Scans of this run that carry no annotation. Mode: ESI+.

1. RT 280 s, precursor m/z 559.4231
Ion m/z	int
542.3979	27
541.3928	100
512.9960	22
490.9463	25
477.5094	24
466.0286	28
320.9206	21
319.0342	24
310.9510	17
291.2159	50
290.0777	19
288.8884	19
233.1345	20
179.0174	22
176.1214	20
176.0244	24
175.0310	22
117.0929	56

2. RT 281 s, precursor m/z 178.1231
Ion m/z	int
178.1240	100
156.9473	9
149.0105	7
136.9318	7
135.9268	6
119.0478	21

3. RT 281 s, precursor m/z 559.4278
Ion m/z	int
549.8145	20
542.4021	25
542.3579	27
541.3882	100
518.0682	19
501.0648	22
483.3395	24
374.9837	19
291.2199	35
262.9592	16
255.1564	16
228.0875	24
199.1178	21
175.1295	69
175.1111	17
157.1293	18
117.0898	81
80.9505	26

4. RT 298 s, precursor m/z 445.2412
Ion m/z	int
445.2434	100
400.2473	5
399.2299	9
353.2168	5
351.9178	5
317.1958	4
312.1262	5
311.1254	3
288.1986	9
265.0592	5
256.9326	4
251.9216	6
238.9707	6
179.0101	3
154.0564	7

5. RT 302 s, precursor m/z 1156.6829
Ion m/z	int
1156.6813	100
1138.6825	18
946.5292	17
945.5253	39
763.7560	11
669.4236	32
602.3578	20
601.3574	23
556.3366	30
541.3057	14
539.3350	12
538.3271	21
443.2547	14
425.2428	15
356.2153	12
327.1670	15
259.1234	11
232.0956	21

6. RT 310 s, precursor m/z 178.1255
Ion m/z	int
178.1219	100
162.0340	4
154.9353	4
135.0875	4
120.0507	3
119.0502	24
118.9175	3
92.0586	3
91.0541	4
74.9344	4

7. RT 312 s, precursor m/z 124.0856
Ion m/z	int
124.0867	100
84.9575	9

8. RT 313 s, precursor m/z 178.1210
Ion m/z	int
178.1218	100
159.0774	9
149.1838	6
140.9930	7
119.0470	16
91.0537	6

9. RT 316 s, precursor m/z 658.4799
Ion m/z	int
656.3921	15
599.4177	9
596.7351	10
595.0849	8
580.0108	9
465.3781	10
367.2501	10
291.2176	44
272.1353	9
233.1723	55
209.1121	8
176.1357	23
175.1316	60
161.0126	8
119.0964	10
117.0900	100
116.9554	8
115.0737	7

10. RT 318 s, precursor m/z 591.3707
Ion m/z	int
591.3683	100
588.1942	4
545.3505	5
518.2295	7
487.3354	5
477.7818	4
475.6614	6
470.9903	5
449.2622	4
421.3199	7
390.4576	6
377.0002	4
358.9067	6
265.7922	4
185.1641	8
175.0049	7
161.0081	6
136.0058	5

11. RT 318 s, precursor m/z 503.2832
Ion m/z	int
503.2819	100
501.2396	6
461.2081	11
457.2371	8
441.2626	6
399.2368	7
380.8692	6
361.9143	6
332.1876	7
315.1988	8
278.1073	9
271.1496	7
268.9346	8
194.9845	8
175.9745	6
159.0256	8
136.1255	10
86.0973	7

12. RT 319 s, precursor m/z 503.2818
Ion m/z	int
503.2801	100
501.0811	4
500.3394	4
458.1655	4
457.2801	20
456.7614	4
454.2252	6
411.2675	4
341.1915	7
335.8295	4
316.8701	4
293.2123	7
261.9094	4
246.8646	4
188.9252	4
163.0749	7
136.9274	4
87.0445	6

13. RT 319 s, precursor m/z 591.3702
Ion m/z	int
591.3695	100
569.9935	9
567.8312	8
564.8824	6
541.3010	9
518.9782	7
474.3112	6
443.2909	9
400.9958	9
341.1428	10
332.1260	7
330.8958	6
313.1991	10
268.0982	10
256.9926	6
209.0052	9
203.1222	8
200.9890	9

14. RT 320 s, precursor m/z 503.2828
Ion m/z	int
503.2823	100
475.9785	3
468.4872	4
458.8078	3
458.2873	5
457.2683	18
417.9747	3
399.2311	4
377.2433	3
371.0353	3
325.1564	3
292.9091	3
274.1673	3
231.0187	3
174.9997	3
149.1344	3
148.9766	4
121.0730	3

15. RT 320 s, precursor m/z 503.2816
Ion m/z	int
503.2838	100
501.1662	4
500.3329	4
465.1963	4
459.3045	3
458.1553	2
457.2733	11
451.8171	4
449.9575	3
441.0716	2
433.2772	3
338.8415	2
321.0834	2
319.0996	2
317.8488	3
220.9867	2
194.0117	3
87.0423	4

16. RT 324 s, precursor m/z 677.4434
Ion m/z	int
677.4479	100
675.5352	7
674.5081	11
643.0155	6
637.9523	8
635.9974	7
630.2766	7
487.0075	8
481.8516	5
377.0065	6
367.3522	5
304.1891	5
286.1712	6
274.9351	6
179.0625	7
169.0356	8
101.0629	7
98.9901	7

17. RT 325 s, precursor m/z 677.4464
Ion m/z	int
677.4473	100
675.5009	8
638.2980	7
636.0042	8
619.0269	6
553.9461	6
504.3200	8
479.3234	4
449.9900	6
379.2433	9
364.9943	5
288.9214	5
270.9908	5
269.9284	4
233.1810	4
184.9296	6
175.9638	6
117.0920	4

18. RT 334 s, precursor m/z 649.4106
Ion m/z	int
649.4202	100
647.0260	12
646.4813	6
624.0486	6
601.0287	6
566.1619	7
545.3707	5
504.1685	5
502.8125	7
488.9919	6
336.1467	8
321.1398	8
297.0508	6
234.9740	5
229.0402	5
213.0162	8
177.1110	7
117.0857	6

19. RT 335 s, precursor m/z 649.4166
Ion m/z	int
649.4162	100
611.0904	6
604.4214	9
604.1269	8
603.4293	9
602.7498	7
565.8528	6
545.3667	7
539.0012	9
474.8216	6
470.9919	5
372.8550	7
339.2390	8
256.9730	6
155.0101	7
138.9355	7
98.9840	8
87.0480	6

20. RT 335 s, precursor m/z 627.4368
Ion m/z	int
625.2479	13
625.0335	18
624.0354	100
542.0080	12
312.9432	4
289.9401	7
276.9317	5
269.9451	8
247.9346	10
245.9384	9
244.9402	5
233.1828	7
228.9667	4
203.1287	9
175.1341	6
160.1406	4
117.0903	6
87.0431	18

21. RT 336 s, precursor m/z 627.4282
Ion m/z	int
625.2438	8
625.0398	33
624.0347	100
623.7894	7
623.0252	13
542.0155	11
351.9769	7
336.9511	7
330.9452	7
304.9262	9
248.9200	9
247.9474	14
243.9392	8
241.9441	8
231.1610	7
212.9192	7
175.1314	27
87.0430	30

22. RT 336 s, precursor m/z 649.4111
Ion m/z	int
649.4174	100
647.6375	4
647.4500	8
645.0428	4
630.1570	4
615.2712	8
609.0016	4
604.4318	5
603.3990	4
411.7426	5
391.0739	4
370.8171	7
263.1498	6
250.0874	4

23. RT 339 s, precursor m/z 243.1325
Ion m/z	int
243.1352	78
220.9665	29
210.1330	60
189.1631	35
157.0758	41
127.1470	48
85.1008	100

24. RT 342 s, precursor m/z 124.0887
Ion m/z	int
124.2102	5
124.0874	100
123.0889	17

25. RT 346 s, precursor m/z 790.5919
Ion m/z	int
790.5848	100
774.5782	36
773.5451	30
764.9362	23
742.3223	23
729.9465	31
707.2151	38
641.8264	25
567.0412	36
409.2941	32
370.9596	21
349.2732	35
335.9958	32
321.0334	24
303.3799	33
184.0707	29
175.1317	29
117.0906	46

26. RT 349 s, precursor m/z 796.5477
Ion m/z	int
796.5516	100
793.6030	6
755.2756	6
754.9750	3
744.9731	3
729.9349	5
611.1067	4
609.1881	4
569.0615	3
561.0425	4
525.2045	4
428.0427	3
273.1579	3
240.1404	5
80.9480	3

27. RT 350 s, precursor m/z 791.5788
Ion m/z	int
784.6812	53
774.0433	45
763.0190	37
759.9534	57
693.3548	39
652.2317	33
644.0037	37
629.3146	65
505.3148	33
496.3586	57
445.1507	41
411.9972	55
292.2257	67
289.1971	71
271.9900	43
233.1692	43
175.1274	100
117.0898	35

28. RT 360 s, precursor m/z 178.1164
Ion m/z	int
120.0560	17
119.0472	100

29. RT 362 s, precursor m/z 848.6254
Ion m/z	int
848.6181	100
827.0379	15
804.9576	17
717.0024	20
596.9962	15
524.5186	15
523.5339	15
451.0109	15
447.2864	14
413.7406	24
364.2361	19
269.0452	17
233.1788	14
198.1241	13
161.0000	23
118.0048	27
117.0904	13
115.9553	13

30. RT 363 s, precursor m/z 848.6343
Ion m/z	int
848.6398	100
847.0436	13
844.4554	14
831.6188	24
831.5605	15
812.6609	15
807.1216	13
800.9836	15
789.9218	15
759.6677	17
581.4308	19
415.9731	20
369.0458	15
328.8802	19
314.9797	13
230.1268	15
116.0824	17
99.0812	13

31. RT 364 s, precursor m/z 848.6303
Ion m/z	int
848.6396	100
831.6089	12
780.9117	14
643.9895	12
564.9809	13
521.9746	16
365.1591	16
279.0248	13
269.1317	17
175.1329	30
173.1144	17
101.0960	26

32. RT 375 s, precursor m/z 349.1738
Ion m/z	int
349.1790	100
347.2635	7
347.1392	8
330.2956	8
311.2775	7
311.0388	9
283.1243	5
276.9362	8
263.2428	9
248.8041	6
231.0931	6
228.2084	8
195.1217	9
127.0184	6

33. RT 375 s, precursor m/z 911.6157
Ion m/z	int
909.4613	33
909.0376	40
908.6783	56
907.6699	40
877.1299	40
838.2319	35
831.7837	50
617.5991	33
575.0118	63
544.2336	44
431.1798	52
283.2609	42
176.1531	100
172.1374	63
118.0924	50

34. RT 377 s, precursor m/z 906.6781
Ion m/z	int
906.6819	78
904.5828	70
831.5862	50
662.4252	43
622.0282	65
602.1365	41
596.1445	41
465.2360	39
452.3178	54
291.2241	85
247.0516	65
233.1727	57
212.0434	37
201.9262	46
194.0490	59
175.1337	100
140.0644	52
131.0718	46

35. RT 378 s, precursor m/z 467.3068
Ion m/z	int
467.3067	100
465.2804	6
465.2025	12
464.7673	8
351.1526	6
350.1833	6
345.2671	8
306.0729	7
302.9664	7
298.8056	6
273.1390	8
227.1945	6
182.9556	8
175.1329	7
159.0931	8
151.1523	6
133.0883	7
99.0397	9

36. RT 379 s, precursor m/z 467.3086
Ion m/z	int
467.3125	100
464.8156	9
421.8271	7
407.2690	8
405.2612	5
385.2934	7
370.7343	8
325.1647	7
288.1955	6
227.1991	6
214.2085	7
214.1289	6
187.1239	8
180.0464	8
151.0089	6
124.0878	7
117.0925	9
85.0993	11

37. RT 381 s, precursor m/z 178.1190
Ion m/z	int
178.1225	100
122.0369	5
120.0530	13

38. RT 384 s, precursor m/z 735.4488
Ion m/z	int
735.4479	100
732.4864	5
690.4668	14
689.4560	7
632.4153	5
631.3891	8
585.4155	6
548.4169	7
515.3172	7
456.2599	7
437.2143	7
422.9712	5
395.1561	7
284.1313	6
281.0783	7
202.0789	7
194.9817	9
124.9987	7

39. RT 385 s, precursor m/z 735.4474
Ion m/z	int
733.5025	62
692.4362	65
689.4509	100
644.0213	65
631.4059	73
585.3029	59
576.1567	65
523.7170	65
497.2782	70
459.2524	76
417.2236	59
355.0131	62
328.1696	86
299.0988	100
291.2377	84
255.1585	78
213.1137	81
133.1028	76

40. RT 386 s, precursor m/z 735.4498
Ion m/z	int
735.4442	100
732.5533	8
729.6911	7
689.4509	15
638.9547	5
631.2079	5
603.4050	6
589.3406	7
575.1854	5
466.9738	6
401.2068	6
393.7299	7
315.7934	5
313.8542	6
300.7379	6
297.0957	7
184.0719	8
168.0760	7

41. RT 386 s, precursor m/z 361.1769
Ion m/z	int
361.1783	100
359.2604	12
342.2402	9
305.2690	8
295.9514	7
219.0286	8
199.0889	10
169.1552	7
133.0337	7

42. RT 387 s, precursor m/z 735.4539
Ion m/z	int
735.4476	100
689.4535	15
687.9927	6
687.8970	9
621.1924	6
563.4879	6
515.3147	8
433.0232	7
399.2354	11
382.8323	8
343.2070	11
256.8854	7
213.2252	12
168.0726	11
86.9192	8

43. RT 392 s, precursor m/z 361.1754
Ion m/z	int
361.1738	100
359.3730	4
359.2562	4
341.2480	10
218.0423	4
205.0132	4
199.1779	9
195.1278	4
121.0940	5
95.0850	4

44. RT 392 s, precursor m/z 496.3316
Ion m/z	int
496.3304	100
494.5615	16
476.2874	7
441.8055	10
375.1995	8
370.1205	9
332.7687	11
270.3212	12
244.8713	6
242.2639	8
233.1750	7
188.1031	9
186.1246	10
175.1235	7
99.0806	17
89.9646	8
89.0612	8
87.0463	11

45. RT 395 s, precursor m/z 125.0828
Ion m/z	int
125.0864	100
83.0564	8

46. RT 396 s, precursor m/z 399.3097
Ion m/z	int
399.3083	100
377.9996	8
366.9801	6
353.2306	7
346.9915	6
343.2422	5
308.9739	7
286.0462	4
267.9301	4
256.8143	5
245.0660	5
219.1081	5
214.1130	4
160.0469	5
142.9478	5
121.0971	6
115.9622	9
101.0697	6

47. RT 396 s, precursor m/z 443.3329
Ion m/z	int
443.3373	100
441.0298	5
405.2321	5
395.3311	7
297.2682	10
248.0160	6
149.0039	4
133.9633	7

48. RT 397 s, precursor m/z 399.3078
Ion m/z	int
399.3103	100
397.3275	13
397.2885	4
378.7560	8
377.0262	9
376.9949	9
332.9305	9
322.9187	5
314.1727	5
246.9159	5
192.1425	7
131.9770	9

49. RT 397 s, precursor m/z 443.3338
Ion m/z	int
443.3392	100
441.3585	5
440.8499	6
418.2510	5
402.1910	6
398.0232	9
396.9663	7
372.8678	6
341.2695	7
282.2872	12
256.2192	7
235.9617	8
211.1950	9
117.0878	7

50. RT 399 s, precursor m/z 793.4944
Ion m/z	int
793.4948	100
791.4803	6
790.6052	8
790.5392	7
747.4908	14
737.9985	6
703.4951	6
689.4348	6
646.9847	6
370.7807	7
298.2103	6
291.6839	7
283.1014	5
195.1040	9
190.0429	6
184.0769	6
147.0625	7
87.0436	12

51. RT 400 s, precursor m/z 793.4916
Ion m/z	int
793.4966	100
791.5893	5
791.1397	8
790.5995	5
790.5391	10
789.5475	6
757.0942	5
748.4896	8
747.5057	10
689.4520	8
623.9728	5
400.9212	6
357.2075	10
339.2519	6
338.1700	5
337.8977	5
242.2815	5
218.9463	5

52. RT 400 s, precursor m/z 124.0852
Ion m/z	int
124.0864	100
83.0614	3

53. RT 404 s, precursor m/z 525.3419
Ion m/z	int
510.4059	25
509.4073	28
506.5086	22
487.1399	21
470.4022	20
467.2735	30
453.0413	27
447.3095	22
344.2339	25
327.6775	28
313.1881	21
242.2853	32
215.1408	25
186.1199	45
159.0402	24
133.0859	73
96.8893	100
81.0323	28

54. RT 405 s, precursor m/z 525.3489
Ion m/z	int
525.3517	100
510.4188	7
505.4010	7
505.3437	5
499.3322	4
330.1824	5
327.2163	6
311.2079	8
291.2142	6
283.1687	6
255.1492	5
215.1458	9
183.1913	4
177.1125	7
117.0901	13
99.0817	5

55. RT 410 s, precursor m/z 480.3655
Ion m/z	int
480.3688	100
436.3555	6
408.9684	5
401.7808	6
311.2930	6
293.2354	8
292.2205	12
283.1727	15
267.2067	7
245.8344	6
231.0291	11
165.0267	6
133.0818	14
118.1250	5
117.0922	9
89.0585	6
87.0456	13

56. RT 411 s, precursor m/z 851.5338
Ion m/z	int
851.5318	100
848.6082	7
847.5925	12
807.5117	7
806.5396	8
805.5139	6
793.4503	6
787.2338	7
585.3696	7
577.4417	7
299.2589	7
285.2305	6
283.2661	6
261.1700	6
260.1316	7
228.1164	6
115.0813	12
87.0478	11

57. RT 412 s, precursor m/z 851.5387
Ion m/z	int
851.5333	100
849.4848	4
848.5951	5
847.5717	21
808.0026	4
807.0332	4
806.5461	5
805.5221	18
765.9821	4
708.8813	4
608.2509	4
603.3071	4
391.2502	5
371.1744	4
308.2047	6
276.2127	7
233.0372	6
184.0724	6

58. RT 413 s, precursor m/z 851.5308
Ion m/z	int
851.5348	100
848.5622	11
847.5829	17
831.7857	8
828.0474	8
816.9958	8
805.5312	14
805.4547	8
789.1486	5
653.8630	6
564.0895	5
421.8064	10
352.2078	6
283.2610	5
273.9668	7
273.6958	6
261.1645	10
144.1009	5

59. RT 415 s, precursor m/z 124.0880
Ion m/z	int
124.0864	100
107.0585	7
84.0442	7
83.0611	5

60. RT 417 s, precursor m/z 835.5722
Ion m/z	int
835.5793	100
831.6014	8
777.5091	8
770.9612	8
742.3864	7
737.5797	7
696.2541	8
649.9735	8
644.9787	7
588.4188	11
516.8599	10
465.8487	11
458.2804	8
404.1296	8
397.2839	8
281.0911	12
158.9886	8
97.0641	11

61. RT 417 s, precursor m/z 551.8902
Ion m/z	int
551.8884	24
549.5049	21
548.3879	16
543.8694	24
543.3835	24
521.8841	37
517.2944	19
504.0909	19
493.9481	33
493.2953	18
429.2836	37
380.9994	25
340.0921	18
273.1929	65
229.8376	31
215.1410	100
175.1289	33
117.0885	26

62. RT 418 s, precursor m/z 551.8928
Ion m/z	int
545.3486	34
543.3164	51
532.8231	69
485.3148	51
377.1990	52
326.3086	41
307.2540	34
297.1865	39
282.0897	41
274.1827	43
273.1751	49
233.1693	44
225.0471	36
143.0455	43
121.1045	49
117.0896	43
101.0940	38
81.0312	100

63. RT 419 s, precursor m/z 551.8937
Ion m/z	int
530.0741	49
505.3435	28
374.1584	47
364.2763	29
331.2074	28
313.2019	31
282.1983	42
255.2233	39
233.1795	42
210.9144	38
207.9877	36
187.1221	53
186.1261	100
117.0923	72

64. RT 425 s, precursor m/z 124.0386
Ion m/z	int
124.0869	100
124.0426	7
123.0870	18
123.0439	6

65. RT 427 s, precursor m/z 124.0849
Ion m/z	int
124.0859	100
83.0585	2
80.0459	2

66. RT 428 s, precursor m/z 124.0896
Ion m/z	int
124.0868	100
124.0371	3
123.0942	11

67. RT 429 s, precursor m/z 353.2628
Ion m/z	int
353.2658	100
351.2112	8
331.3044	41
322.2505	7
313.2899	8
310.3152	5
296.2838	12
289.2522	8
169.0843	6
168.0347	4
156.0727	6
147.0802	7
145.1043	6
135.0853	5
117.0738	5
99.0627	7
95.0152	5
75.0271	5

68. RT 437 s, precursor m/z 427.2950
Ion m/z	int
427.3007	100
425.4992	4
379.7831	5
358.9633	3
342.7874	5
297.0706	3
244.8436	3
194.1922	4
145.9549	4
123.1203	5

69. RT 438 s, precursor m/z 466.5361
Ion m/z	int
466.5346	100
408.8357	6
407.2150	10
314.2390	8
300.0551	7
299.0596	7
296.9966	5
268.0037	7
239.1476	6
239.1308	6
226.0423	7
225.0410	4
209.1321	8
80.9466	4

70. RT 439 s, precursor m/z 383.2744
Ion m/z	int
383.2755	100
381.4073	4
381.3069	5
381.1449	3
367.2618	3
361.1309	4
359.2028	3
337.8823	4
323.1486	4
321.2437	4
284.2696	4
283.2779	3
231.0668	5
216.0652	5
179.1454	5
177.1269	6
163.1519	4
97.0544	7

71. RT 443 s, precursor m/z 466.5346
Ion m/z	int
466.5332	100
461.2939	5
421.3474	7
407.2385	4
407.2031	10
315.2893	6
313.3008	9
280.0882	8
247.9378	7
225.0421	5
215.9594	5
203.0607	6
177.1125	5
157.1212	5
99.0813	14

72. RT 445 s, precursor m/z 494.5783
Ion m/z	int
492.5379	43
480.9904	47
475.3477	70
475.2990	53
440.0036	53
379.0253	78
376.0783	72
366.9537	68
346.9878	50
314.9020	75
313.0414	50
283.1699	45
233.0241	55
205.0474	78
162.9037	63
98.9813	100
89.0621	75

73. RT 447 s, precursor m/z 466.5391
Ion m/z	int
466.5335	100
425.1452	4
363.7337	4
329.1511	6
244.1036	5
239.1510	5
204.1749	6
201.1721	4
163.0730	5
147.9990	4

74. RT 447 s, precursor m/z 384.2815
Ion m/z	int
382.4331	100
368.3886	29
353.1251	29
349.8633	35
294.3269	24
285.8567	35
234.2424	27
181.0431	25
171.1162	26
168.0596	31
97.0675	33

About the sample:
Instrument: maXis
Study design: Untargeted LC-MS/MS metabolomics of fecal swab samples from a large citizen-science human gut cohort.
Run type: blank
Title: AmericanGut3K dataset
